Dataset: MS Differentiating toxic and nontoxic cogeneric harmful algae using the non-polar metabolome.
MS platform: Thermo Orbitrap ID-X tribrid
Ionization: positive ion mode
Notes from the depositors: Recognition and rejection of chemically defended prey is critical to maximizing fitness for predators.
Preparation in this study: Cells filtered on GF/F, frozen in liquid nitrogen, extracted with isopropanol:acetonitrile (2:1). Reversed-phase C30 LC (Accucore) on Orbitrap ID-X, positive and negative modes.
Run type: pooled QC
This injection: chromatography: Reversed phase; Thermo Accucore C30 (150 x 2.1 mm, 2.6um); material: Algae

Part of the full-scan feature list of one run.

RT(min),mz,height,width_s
6.96,1052.828,9.1e5,3
6.96,794.687,8.8e5,3
6.96,768.672,6.4e5,4
6.96,972.707,6.3e5,3
6.97,1030.786,4.4e6,3
6.97,965.663,2.8e6,4
6.97,1021.805,2.6e6,4
6.97,941.663,2.5e6,7
6.97,964.739,1.9e6,4
6.97,964.721,1.4e6,3
6.97,1095.324,1.3e6,3
6.97,948.785,9.0e5,2
6.97,900.699,6.3e5,8
6.97,879.748,5.3e5,9
6.98,978.833,4.0e6,4
6.98,1006.786,3.9e6,7
6.98,948.708,3.3e6,4
6.98,946.771,1.7e6,4
6.98,1082.328,1.4e6,3
6.98,1016.849,1.2e6,4
6.98,173.449,8.4e5,12
6.98,1313.047,8.2e5,2
6.98,890.723,5.9e5,3
6.98,631.564,5.9e5,5
6.98,1031.868,5.8e5,3
6.99,839.616,4.2e6,3
6.99,626.608,2.9e6,4
6.99,1218.948,1.4e6,4
6.99,948.787,8.1e5,3
6.99,1652.291,5.8e5,3
6.99,796.645,5.7e5,5
7.00,1427.372,3.2e6,6
7.00,822.661,1.7e6,4
7.00,952.760,1.6e6,12
7.00,889.690,8.3e5,6
7.00,852.729,6.8e5,4
7.00,886.740,6.8e5,7
7.00,986.779,6.1e5,3
7.00,930.754,6.0e5,4
7.00,747.608,6.0e5,3
7.01,958.750,4.2e6,8
7.01,832.703,3.1e6,6
7.01,917.579,1.3e6,4
7.01,892.703,1.1e6,3
7.01,1573.968,1.1e6,3
7.01,915.705,9.5e5,4
7.01,1766.489,6.9e5,3
7.01,868.703,6.3e5,4
7.01,758.630,6.2e5,4
7.01,1002.776,5.7e5,4
7.02,1068.821,1.8e6,4
7.02,878.781,9.3e5,3
7.02,1808.556,8.2e5,4
7.02,963.705,7.0e5,3
7.03,910.750,4.0e6,8
7.03,712.588,2.5e6,4
7.03,1426.371,2.4e6,6
7.03,808.703,2.0e6,4
7.03,904.760,1.4e6,4
7.03,942.667,1.4e6,7
7.03,940.739,1.1e6,4
7.03,846.661,1.0e6,4
7.03,902.781,9.7e5,6
7.03,929.616,9.4e5,4
7.03,902.745,9.2e5,8
7.03,992.792,8.5e5,4
7.03,695.561,8.4e5,3
7.03,928.739,8.3e5,5
7.03,734.630,7.3e5,4
7.03,740.619,5.8e5,6
7.04,1007.789,3.5e6,3
7.04,884.734,3.3e6,9
7.04,858.719,3.3e6,12
7.04,982.786,3.1e6,3
7.04,1020.802,2.7e6,4
7.04,917.663,1.4e6,4
7.04,936.765,1.0e6,4
7.04,918.719,1.0e6,6
7.04,942.755,9.6e5,4
7.04,1077.758,8.1e5,3
7.04,928.797,7.5e5,5
7.04,954.812,7.1e5,8
7.04,924.708,3.9e6,3
7.04,970.786,2.5e6,4
7.04,996.802,2.0e6,3
7.04,915.718,1.4e6,4
7.04,1158.818,1.2e6,3
7.04,832.682,7.3e5,3
7.04,1366.404,6.4e5,2
7.04,1831.380,5.8e5,3
7.04,1200.959,5.7e5,3
7.04,876.729,5.6e5,7
7.05,1046.817,4.3e6,4
7.05,610.613,4.0e6,4
7.05,1070.817,3.6e6,3
7.05,990.754,2.6e6,4
7.05,991.678,2.6e6,4
7.05,898.692,2.2e6,4
7.05,882.719,2.1e6,4
7.05,1014.755,2.0e6,4
